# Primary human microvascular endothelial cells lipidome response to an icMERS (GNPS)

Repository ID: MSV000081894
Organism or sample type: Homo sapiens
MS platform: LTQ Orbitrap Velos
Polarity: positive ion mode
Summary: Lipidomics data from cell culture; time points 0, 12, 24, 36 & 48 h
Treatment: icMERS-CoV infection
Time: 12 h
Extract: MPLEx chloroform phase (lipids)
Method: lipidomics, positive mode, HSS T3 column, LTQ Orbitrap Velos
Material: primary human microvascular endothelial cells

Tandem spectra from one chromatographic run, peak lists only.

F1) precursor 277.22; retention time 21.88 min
1) 109.1451 (rel. 7)
2) 123.1442 (rel. 7)
3) 135.0721 (rel. 17)
4) 137.0996 (rel. 18)
5) 149.1689 (rel. 14)
6) 151.1501 (rel. 19)
7) 155.1830 (rel. 5)
8) 161.1101 (rel. 11)
9) 163.1773 (rel. 10)
10) 165.1342 (rel. 28)
11) 175.1915 (rel. 39)
12) 177.2138 (rel. 5)
13) 191.2086 (rel. 7)
14) 193.1994 (rel. 16)
15) 203.1119 (rel. 100)
16) 221.1245 (rel. 13)
17) 259.2064 (rel. 91)
18) 277.2208 (rel. 48)

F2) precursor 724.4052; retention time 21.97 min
1) 364.3727 (rel. 18)
2) 532.4789 (rel. 28)
3) 637.5494 (rel. 32)
4) 638.4841 (rel. 32)
5) 648.5754 (rel. 16)
6) 661.5027 (rel. 50)
7) 664.7416 (rel. 17)
8) 665.5452 (rel. 16)
9) 666.5629 (rel. 35)
10) 671.6785 (rel. 20)
11) 687.7391 (rel. 21)
12) 688.6037 (rel. 23)
13) 689.5923 (rel. 24)
14) 692.6834 (rel. 18)
15) 706.6696 (rel. 100)
16) 707.4973 (rel. 93)
17) 713.2230 (rel. 17)
18) 715.7932 (rel. 73)

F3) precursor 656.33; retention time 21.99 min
1) 593.4427 (rel. 2)
2) 611.4509 (rel. 11)
3) 638.7612 (rel. 11)
4) 639.3868 (rel. 100)
5) 647.6215 (rel. 3)

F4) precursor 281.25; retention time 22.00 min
1) 111.1476 (rel. 5)
2) 123.1530 (rel. 8)
3) 137.1561 (rel. 10)
4) 141.1285 (rel. 4)
5) 165.1480 (rel. 10)
6) 169.1318 (rel. 9)
7) 179.2004 (rel. 9)
8) 183.2047 (rel. 10)
9) 193.2227 (rel. 5)
10) 197.2334 (rel. 12)
11) 205.1888 (rel. 4)
12) 207.1987 (rel. 21)
13) 211.2263 (rel. 7)
14) 225.2094 (rel. 8)
15) 245.2593 (rel. 17)
16) 246.2715 (rel. 9)
17) 263.2649 (rel. 100)
18) 264.2666 (rel. 26)

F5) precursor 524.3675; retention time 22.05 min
1) 184.0938 (rel. 28)
2) 469.1665 (rel. 50)
3) 506.4344 (rel. 100)
4) 507.4673 (rel. 3)

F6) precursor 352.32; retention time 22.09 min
1) 95.0848 (rel. 12)
2) 97.1006 (rel. 3)
3) 109.1006 (rel. 9)
4) 121.1007 (rel. 2)
5) 123.1163 (rel. 8)
6) 135.1163 (rel. 3)
7) 137.1319 (rel. 5)
8) 149.1316 (rel. 4)
9) 195.1369 (rel. 3)
10) 209.1528 (rel. 5)
11) 212.1639 (rel. 3)
12) 223.1685 (rel. 3)
13) 289.2882 (rel. 3)
14) 299.2718 (rel. 3)
15) 307.2979 (rel. 12)
16) 317.2826 (rel. 18)
17) 335.2929 (rel. 100)
18) 352.3228 (rel. 40)

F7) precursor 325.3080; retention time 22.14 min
1) 111.1040 (rel. 6)
2) 123.1445 (rel. 16)
3) 127.1143 (rel. 4)
4) 151.1656 (rel. 17)
5) 163.1976 (rel. 5)
6) 165.1506 (rel. 19)
7) 179.2071 (rel. 7)
8) 183.1966 (rel. 4)
9) 191.2086 (rel. 9)
10) 193.1573 (rel. 8)
11) 205.1772 (rel. 6)
12) 251.1595 (rel. 6)
13) 267.2461 (rel. 5)
14) 279.2375 (rel. 4)
15) 289.2953 (rel. 35)
16) 298.3391 (rel. 6)
17) 307.3318 (rel. 100)
18) 325.3096 (rel. 9)

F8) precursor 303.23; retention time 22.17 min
1) 135.1666 (rel. 4)
2) 149.1639 (rel. 7)
3) 173.1401 (rel. 3)
4) 177.1978 (rel. 5)
5) 191.2170 (rel. 15)
6) 201.1897 (rel. 100)
7) 203.1283 (rel. 2)
8) 205.2521 (rel. 4)
9) 217.1586 (rel. 6)
10) 219.1317 (rel. 15)
11) 233.2479 (rel. 7)
12) 247.0144 (rel. 5)
13) 285.2310 (rel. 31)
14) 286.1090 (rel. 3)

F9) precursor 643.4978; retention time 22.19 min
1) 140.1065 (rel. 3)
2) 377.2518 (rel. 6)
3) 378.2594 (rel. 5)
4) 445.3139 (rel. 43)
5) 458.3203 (rel. 1)
6) 475.3117 (rel. 10)
7) 489.3764 (rel. 11)
8) 490.3825 (rel. 2)
9) 501.3766 (rel. 5)
10) 531.3737 (rel. 63)
11) 557.4381 (rel. 22)
12) 587.4357 (rel. 2)
13) 643.4988 (rel. 100)

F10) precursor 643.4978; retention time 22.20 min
1) 378.3017 (rel. 6)
2) 445.3570 (rel. 11)
3) 475.3210 (rel. 5)
4) 489.4676 (rel. 3)
5) 490.4191 (rel. 5)
6) 501.3830 (rel. 3)
7) 531.4309 (rel. 100)
8) 532.1064 (rel. 3)
9) 557.5118 (rel. 18)
10) 587.4944 (rel. 4)
11) 613.5414 (rel. 6)
12) 625.5222 (rel. 2)

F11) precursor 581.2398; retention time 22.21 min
1) 147.1166 (rel. 6)
2) 239.0464 (rel. 7)
3) 295.1087 (rel. 4)
4) 337.0229 (rel. 33)
5) 338.0262 (rel. 3)
6) 393.0855 (rel. 49)
7) 394.0888 (rel. 5)
8) 469.1166 (rel. 24)
9) 470.1198 (rel. 4)
10) 525.1790 (rel. 100)
11) 526.1824 (rel. 18)
12) 581.2411 (rel. 100)

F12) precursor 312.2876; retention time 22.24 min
1) 95.0739 (rel. 2)
2) 109.0531 (rel. 3)
3) 123.0955 (rel. 5)
4) 137.1725 (rel. 2)
5) 166.1970 (rel. 2)
6) 192.2088 (rel. 3)
7) 239.2788 (rel. 3)
8) 253.2720 (rel. 2)
9) 256.2556 (rel. 2)
10) 257.2772 (rel. 5)
11) 267.2496 (rel. 26)
12) 270.2661 (rel. 3)
13) 276.2208 (rel. 8)
14) 281.2948 (rel. 3)
15) 284.2746 (rel. 37)
16) 294.2921 (rel. 100)
17) 295.2519 (rel. 3)
18) 312.2869 (rel. 62)

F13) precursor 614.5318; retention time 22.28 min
1) 140.0936 (rel. 5)
2) 363.2574 (rel. 3)
3) 460.4711 (rel. 11)
4) 475.4107 (rel. 30)
5) 502.4521 (rel. 100)
6) 503.4164 (rel. 6)
7) 542.5256 (rel. 2)
8) 599.5208 (rel. 3)

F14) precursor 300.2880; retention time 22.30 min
1) 95.0848 (rel. 11)
2) 97.1004 (rel. 4)
3) 109.1004 (rel. 7)
4) 123.1162 (rel. 5)
5) 137.1313 (rel. 3)
6) 140.1426 (rel. 10)
7) 151.1474 (rel. 2)
8) 239.2361 (rel. 8)
9) 239.9972 (rel. 2)
10) 263.7340 (rel. 5)
11) 270.2785 (rel. 6)
12) 271.7403 (rel. 2)
13) 272.2944 (rel. 7)
14) 282.2780 (rel. 35)
15) 282.3165 (rel. 3)
16) 283.2620 (rel. 80)
17) 300.2896 (rel. 100)

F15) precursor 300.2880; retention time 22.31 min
1) 140.1372 (rel. 4)
2) 244.1761 (rel. 2)
3) 272.3199 (rel. 7)
4) 282.2798 (rel. 46)
5) 283.2713 (rel. 100)
6) 283.9611 (rel. 3)

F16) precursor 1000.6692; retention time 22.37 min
1) 227.1726 (rel. 6)
2) 309.3034 (rel. 45)
3) 353.3339 (rel. 2)
4) 441.4559 (rel. 2)
5) 675.5176 (rel. 3)
6) 895.7910 (rel. 2)
7) 939.7623 (rel. 3)
8) 940.7744 (rel. 6)
9) 983.1447 (rel. 14)
10) 983.7581 (rel. 100)

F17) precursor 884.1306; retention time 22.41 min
1) 283.1558 (rel. 3)
2) 339.9835 (rel. 16)
3) 482.0208 (rel. 2)
4) 510.0553 (rel. 100)
5) 510.6913 (rel. 2)
6) 528.0306 (rel. 22)
7) 853.9640 (rel. 4)
8) 854.5937 (rel. 2)
9) 866.4955 (rel. 3)
10) 867.1558 (rel. 10)

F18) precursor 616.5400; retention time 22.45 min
1) 364.2433 (rel. 2)
2) 460.4913 (rel. 2)
3) 461.5654 (rel. 10)
4) 462.5048 (rel. 5)
5) 475.4256 (rel. 6)
6) 476.4614 (rel. 23)
7) 477.4655 (rel. 19)
8) 501.5743 (rel. 2)
9) 502.5438 (rel. 29)
10) 503.5003 (rel. 100)
11) 504.4909 (rel. 68)
12) 598.6134 (rel. 5)
13) 599.6170 (rel. 3)
14) 600.6995 (rel. 2)
15) 601.6427 (rel. 3)

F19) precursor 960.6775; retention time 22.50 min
1) 227.2129 (rel. 3)
2) 309.2856 (rel. 48)
3) 335.3605 (rel. 3)
4) 353.2722 (rel. 7)
5) 441.4089 (rel. 5)
6) 485.2471 (rel. 3)
7) 635.4875 (rel. 2)
8) 899.7783 (rel. 3)
9) 900.7122 (rel. 11)
10) 943.6735 (rel. 100)

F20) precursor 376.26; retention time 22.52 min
1) 113.1321 (rel. 37)
2) 131.0616 (rel. 100)
3) 137.1622 (rel. 5)
4) 149.0852 (rel. 6)
5) 153.1672 (rel. 6)
6) 191.2423 (rel. 6)
7) 262.2104 (rel. 5)
8) 263.1901 (rel. 7)
9) 293.3344 (rel. 24)
10) 302.3415 (rel. 22)
11) 319.2769 (rel. 8)
12) 320.3206 (rel. 17)
13) 331.3383 (rel. 19)
14) 341.3287 (rel. 13)
15) 344.3258 (rel. 6)
16) 348.3934 (rel. 5)
17) 358.3307 (rel. 71)
18) 359.1994 (rel. 54)

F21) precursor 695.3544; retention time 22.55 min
1) 311.3805 (rel. 13)
2) 358.3782 (rel. 4)
3) 377.4009 (rel. 5)
4) 407.1978 (rel. 5)
5) 475.4960 (rel. 5)
6) 510.5004 (rel. 6)
7) 599.5967 (rel. 5)
8) 635.5869 (rel. 43)
9) 637.4398 (rel. 7)
10) 639.4175 (rel. 14)
11) 650.4995 (rel. 8)
12) 659.4980 (rel. 8)
13) 660.6356 (rel. 6)
14) 665.5626 (rel. 9)
15) 677.5958 (rel. 48)
16) 678.5283 (rel. 100)
17) 683.9067 (rel. 5)
18) 686.8848 (rel. 91)

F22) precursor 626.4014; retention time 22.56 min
1) 285.1932 (rel. 3)
2) 309.2763 (rel. 2)
3) 341.2607 (rel. 39)
4) 553.3282 (rel. 20)
5) 608.0881 (rel. 3)
6) 609.3964 (rel. 100)

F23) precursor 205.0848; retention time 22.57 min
1) 95.0943 (rel. 3)
2) 123.1168 (rel. 5)
3) 135.1320 (rel. 26)
4) 149.0571 (rel. 100)
5) 187.1363 (rel. 6)

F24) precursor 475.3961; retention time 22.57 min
1) 209.1501 (rel. 1)
2) 289.0614 (rel. 1)
3) 307.0720 (rel. 2)
4) 321.2749 (rel. 3)
5) 345.1236 (rel. 5)
6) 363.1344 (rel. 8)
7) 363.2726 (rel. 12)
8) 401.1859 (rel. 7)
9) 403.3527 (rel. 1)
10) 419.1964 (rel. 12)
11) 460.3743 (rel. 3)
12) 475.3973 (rel. 100)

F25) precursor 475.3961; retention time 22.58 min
1) 209.1284 (rel. 2)
2) 321.2815 (rel. 11)
3) 363.2655 (rel. 44)
4) 364.2639 (rel. 4)
5) 401.1756 (rel. 3)
6) 403.3382 (rel. 4)
7) 419.1813 (rel. 100)
8) 457.3423 (rel. 7)
9) 460.3629 (rel. 11)
10) 466.4035 (rel. 6)
11) 475.3944 (rel. 59)

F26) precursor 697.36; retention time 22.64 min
1) 283.2730 (rel. 12)
2) 309.3372 (rel. 17)
3) 310.2784 (rel. 6)
4) 323.3082 (rel. 38)
5) 340.0366 (rel. 9)
6) 599.7202 (rel. 8)
7) 610.5748 (rel. 29)
8) 637.3495 (rel. 43)
9) 638.5242 (rel. 15)
10) 639.4704 (rel. 35)
11) 641.6842 (rel. 6)
12) 655.4332 (rel. 13)
13) 659.4895 (rel. 6)
14) 662.7047 (rel. 6)
15) 678.4916 (rel. 9)
16) 679.6011 (rel. 55)
17) 680.5865 (rel. 100)
18) 686.0370 (rel. 6)

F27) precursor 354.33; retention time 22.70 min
1) 95.1315 (rel. 5)
2) 110.0784 (rel. 3)
3) 124.1100 (rel. 4)
4) 125.1106 (rel. 5)
5) 151.1728 (rel. 7)
6) 152.1519 (rel. 6)
7) 165.2109 (rel. 4)
8) 211.1860 (rel. 3)
9) 267.1261 (rel. 4)
10) 298.3605 (rel. 4)
11) 301.2683 (rel. 4)
12) 312.2503 (rel. 4)
13) 318.3496 (rel. 11)
14) 319.2921 (rel. 34)
15) 326.3510 (rel. 17)
16) 336.3761 (rel. 49)
17) 337.3458 (rel. 100)
18) 354.3337 (rel. 31)

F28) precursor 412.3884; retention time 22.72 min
1) 141.1267 (rel. 12)
2) 159.0790 (rel. 12)
3) 227.2104 (rel. 11)
4) 239.0609 (rel. 33)
5) 283.1653 (rel. 6)
6) 352.3398 (rel. 12)
7) 354.4348 (rel. 19)
8) 356.3097 (rel. 19)
9) 364.3666 (rel. 7)
10) 366.3043 (rel. 9)
11) 367.3944 (rel. 12)
12) 368.4434 (rel. 6)
13) 370.3759 (rel. 9)
14) 376.3308 (rel. 59)
15) 377.3772 (rel. 16)
16) 393.4422 (rel. 9)
17) 394.3863 (rel. 100)
18) 395.3250 (rel. 91)

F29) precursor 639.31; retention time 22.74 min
1) 337.0219 (rel. 3)
2) 338.0254 (rel. 3)
3) 339.0268 (rel. 2)
4) 369.1808 (rel. 7)
5) 393.0844 (rel. 4)
6) 394.0879 (rel. 7)
7) 395.0897 (rel. 6)
8) 471.1208 (rel. 3)
9) 526.1814 (rel. 13)
10) 527.1841 (rel. 31)
11) 582.2433 (rel. 21)
12) 583.2462 (rel. 100)
13) 611.3237 (rel. 6)
14) 639.3102 (rel. 17)

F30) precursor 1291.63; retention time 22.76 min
1) 558.5894 (rel. 33)
2) 571.5060 (rel. 26)
3) 655.4196 (rel. 46)
4) 675.3960 (rel. 34)
5) 909.0317 (rel. 50)
6) 924.6792 (rel. 36)
7) 972.8608 (rel. 45)
8) 974.4401 (rel. 71)
9) 989.6125 (rel. 35)
10) 1115.5797 (rel. 35)
11) 1165.8718 (rel. 34)
12) 1201.3147 (rel. 38)
13) 1206.9692 (rel. 25)
14) 1209.7621 (rel. 42)
15) 1234.8376 (rel. 26)
16) 1253.8801 (rel. 27)
17) 1261.8853 (rel. 27)
18) 1274.4807 (rel. 100)
